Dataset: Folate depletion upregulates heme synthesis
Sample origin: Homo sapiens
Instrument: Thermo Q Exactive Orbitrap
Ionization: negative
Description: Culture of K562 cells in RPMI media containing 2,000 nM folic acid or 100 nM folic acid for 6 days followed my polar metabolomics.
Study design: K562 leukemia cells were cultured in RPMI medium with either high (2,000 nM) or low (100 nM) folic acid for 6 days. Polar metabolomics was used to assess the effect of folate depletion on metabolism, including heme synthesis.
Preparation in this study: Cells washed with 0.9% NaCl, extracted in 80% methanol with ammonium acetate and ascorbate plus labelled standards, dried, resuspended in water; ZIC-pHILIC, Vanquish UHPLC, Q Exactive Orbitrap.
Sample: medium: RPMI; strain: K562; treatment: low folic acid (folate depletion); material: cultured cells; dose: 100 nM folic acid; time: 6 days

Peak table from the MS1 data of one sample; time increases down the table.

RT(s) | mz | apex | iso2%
116 | 302.051 | 1.6e5 | -
116 | 318.083 | 1.5e5 | -
116 | 442.099 | 1.4e5 | -
116 | 333.046 | 1.4e5 | -
116 | 211.061 | 1.4e5 | -
116 | 308.077 | 1.2e5 | -
116 | 249.022 | 1.2e5 | -
116 | 446.094 | 1.2e5 | -
116 | 355.067 | 1.2e5 | -
116 | 628.327 | 1.2e5 | -
116 | 361.041 | 1.2e5 | -
116 | 604.326 | 1.2e5 | -
116 | 363.057 | 1.2e5 | -
116 | 457.235 | 1.1e5 | -
116 | 265.046 | 1.1e5 | -
116 | 307.057 | 1.1e5 | -
116 | 554.311 | 9.9e4 | -
116 | 436.283 | 8.8e4 | -
116 | 486.088 | 8.7e4 | -
116 | 405.068 | 8.5e4 | -
116 | 452.278 | 8.5e4 | -
116 | 387.057 | 8.1e4 | -
117 | 330.083 | 7.2e5 | -
117 | 353.051 | 1.7e5 | -
117 | 412.088 | 1.6e5 | -
118 | 165.041 | 7.8e5 | -
118 | 201.040 | 4.5e5 | -
118 | 214.012 | 4.3e5 | -
118 | 264.051 | 2.7e5 | -
118 | 341.051 | 2.7e5 | -
118 | 153.019 | 2.5e5 | -
118 | 285.061 | 2.3e5 | -
118 | 381.094 | 1.6e5 | -
118 | 444.078 | 1.4e5 | -
118 | 184.001 | 1.2e5 | -
118 | 395.073 | 1.2e5 | -
118 | 396.057 | 1.1e5 | -
118 | 96.977 | 1.1e5 | -
119 | 370.078 | 6.2e5 | -
119 | 326.088 | 1.8e5 | -
119 | 286.093 | 1.3e5 | -
119 | 325.056 | 1.2e5 | -
119 | 398.109 | 7.6e4 | -
120 | 303.072 | 8.0e5 | -
120 | 297.061 | 7.6e5 | -
120 | 399.104 | 7.0e5 | -
120 | 170.046 | 6.4e5 | -
120 | 255.051 | 3.7e5 | -
120 | 125.035 | 3.4e5 | -
120 | 266.989 | 3.2e5 | -
120 | 155.022 | 2.8e5 | -
120 | 411.104 | 2.1e5 | -
120 | 323.052 | 1.9e5 | -
120 | 373.078 | 1.8e5 | -
120 | 187.044 | 1.7e5 | -
120 | 294.062 | 1.5e5 | -
120 | 303.062 | 1.4e5 | -
120 | 170.009 | 1.3e5 | -
120 | 322.057 | 1.2e5 | -
120 | 268.986 | 1.1e5 | -
120 | 339.036 | 8.4e4 | -
121 | 287.077 | 5.4e5 | -
121 | 225.004 | 4.0e5 | -
121 | 278.030 | 1.7e5 | -
122 | 328.067 | 5.2e5 | -
122 | 281.041 | 3.5e5 | -
122 | 340.031 | 1.9e5 | -
122 | 324.036 | 1.8e5 | -
122 | 251.031 | 1.4e5 | -
122 | 239.019 | 1.1e5 | -
122 | 415.099 | 1.1e5 | -
122 | 411.068 | 9.1e4 | -
122 | 269.066 | 8.9e4 | -
122 | 366.083 | 8.2e4 | -
122 | 267.051 | 7.9e4 | -
122 | 257.049 | 7.8e4 | -
122 | 437.083 | 7.5e4 | -
123 | 448.307 | 5.7e5 | -
123 | 384.057 | 1.8e5 | -
123 | 357.093 | 1.1e5 | -
123 | 393.094 | 8.3e4 | -
124 | 361.078 | 7.6e5 | 7
124 | 296.077 | 7.3e5 | -
124 | 345.046 | 7.2e5 | -
124 | 245.030 | 6.3e5 | -
124 | 340.067 | 5.7e5 | -
124 | 211.025 | 5.2e5 | -
124 | 346.078 | 4.6e5 | -
124 | 271.009 | 3.9e5 | -
124 | 304.039 | 3.6e5 | -
124 | 292.046 | 3.3e5 | -
124 | 389.073 | 3.3e5 | -
124 | 312.072 | 3.1e5 | -
124 | 338.088 | 2.9e5 | -
124 | 276.072 | 2.7e5 | -
124 | 252.015 | 2.6e5 | -
124 | 229.134 | 2.4e5 | -
124 | 220.025 | 2.3e5 | -
124 | 114.020 | 2.0e5 | -
124 | 253.046 | 1.8e5 | -
124 | 283.009 | 1.5e5 | -
124 | 372.094 | 1.4e5 | -
124 | 234.040 | 1.3e5 | -
124 | 438.068 | 1.3e5 | -
124 | 237.040 | 1.1e5 | -
124 | 305.078 | 1.1e5 | -
124 | 267.014 | 9.9e4 | -
124 | 434.094 | 9.5e4 | -
124 | 344.098 | 9.5e4 | -
124 | 335.088 | 9.4e4 | -
124 | 418.099 | 9.0e4 | -
124 | 263.031 | 9.0e4 | -
124 | 291.036 | 7.6e4 | -
125 | 257.067 | 4.9e5 | -
125 | 314.088 | 2.5e5 | -
125 | 369.083 | 1.9e5 | -
125 | 257.103 | 1.3e5 | -
126 | 72.993 | 7.7e5 | -
126 | 251.067 | 4.9e5 | -
126 | 332.062 | 4.9e5 | 14
126 | 279.062 | 4.0e5 | -
126 | 194.046 | 3.0e5 | -
126 | 372.057 | 2.9e5 | -
126 | 342.083 | 2.4e5 | -
126 | 252.051 | 2.2e5 | -
126 | 223.025 | 2.2e5 | -
126 | 224.020 | 2.1e5 | -
126 | 197.045 | 1.8e5 | -
126 | 400.089 | 1.7e5 | -
126 | 365.099 | 1.7e5 | -
126 | 359.062 | 1.6e5 | -
126 | 281.030 | 1.5e5 | -
126 | 199.061 | 1.3e5 | -
126 | 378.104 | 1.1e5 | -
126 | 440.083 | 9.9e4 | -
126 | 298.093 | 9.1e4 | -
126 | 310.067 | 8.9e4 | -
126 | 458.093 | 8.3e4 | -
126 | 357.046 | 7.9e4 | -
128 | 356.099 | 6.7e5 | -
128 | 316.104 | 2.6e5 | -
128 | 403.052 | 8.4e4 | -
129 | 129.092 | 7.8e5 | -
129 | 224.056 | 5.8e5 | -
129 | 325.068 | 5.1e5 | -
129 | 280.046 | 4.3e5 | -
129 | 226.072 | 3.8e5 | -
129 | 230.067 | 2.1e5 | -
129 | 229.048 | 2.0e5 | -
129 | 283.057 | 1.8e5 | -
129 | 287.059 | 1.5e5 | -
129 | 414.067 | 1.5e5 | -
129 | 208.025 | 1.4e5 | -
129 | 369.057 | 8.9e4 | -
130 | 277.056 | 6.6e5 | -
131 | 140.035 | 7.3e5 | -
131 | 327.072 | 6.6e5 | -
131 | 188.056 | 5.7e5 | -
131 | 323.088 | 5.6e5 | -
131 | 197.057 | 4.9e5 | -
131 | 352.068 | 4.2e5 | -
131 | 126.020 | 4.1e5 | -
131 | 182.009 | 3.9e5 | -
131 | 228.063 | 2.8e5 | -
131 | 355.078 | 2.4e5 | -
131 | 338.052 | 2.3e5 | -
131 | 404.084 | 2.2e5 | -
131 | 113.012 | 2.2e5 | -
131 | 166.051 | 2.2e5 | -
131 | 428.083 | 1.9e5 | -
131 | 228.160 | 1.9e5 | -
131 | 264.015 | 1.4e5 | -
131 | 351.083 | 1.4e5 | -
131 | 266.066 | 1.3e5 | -
131 | 230.030 | 1.2e5 | -
131 | 263.067 | 1.1e5 | -
131 | 229.071 | 1.1e5 | -
131 | 319.057 | 1.1e5 | -
131 | 334.078 | 1.0e5 | -
131 | 344.035 | 9.9e4 | -
131 | 268.082 | 9.6e4 | -
131 | 401.072 | 9.6e4 | -
131 | 136.040 | 9.3e4 | -
131 | 328.031 | 9.0e4 | -
131 | 471.077 | 8.6e4 | -
132 | 333.091 | 4.2e5 | -
132 | 342.046 | 1.8e5 | -
132 | 348.094 | 1.6e5 | -
132 | 231.123 | 1.2e5 | -
132 | 503.103 | 1.1e5 | -
132 | 318.055 | 1.0e5 | -
132 | 313.104 | 9.1e4 | -
133 | 213.004 | 7.7e5 | -
133 | 195.989 | 7.2e5 | -
133 | 319.067 | 5.7e5 | -
133 | 195.030 | 5.7e5 | -
133 | 339.072 | 5.1e5 | -
133 | 305.051 | 4.4e5 | -
133 | 360.093 | 3.7e5 | -
133 | 202.036 | 3.7e5 | -
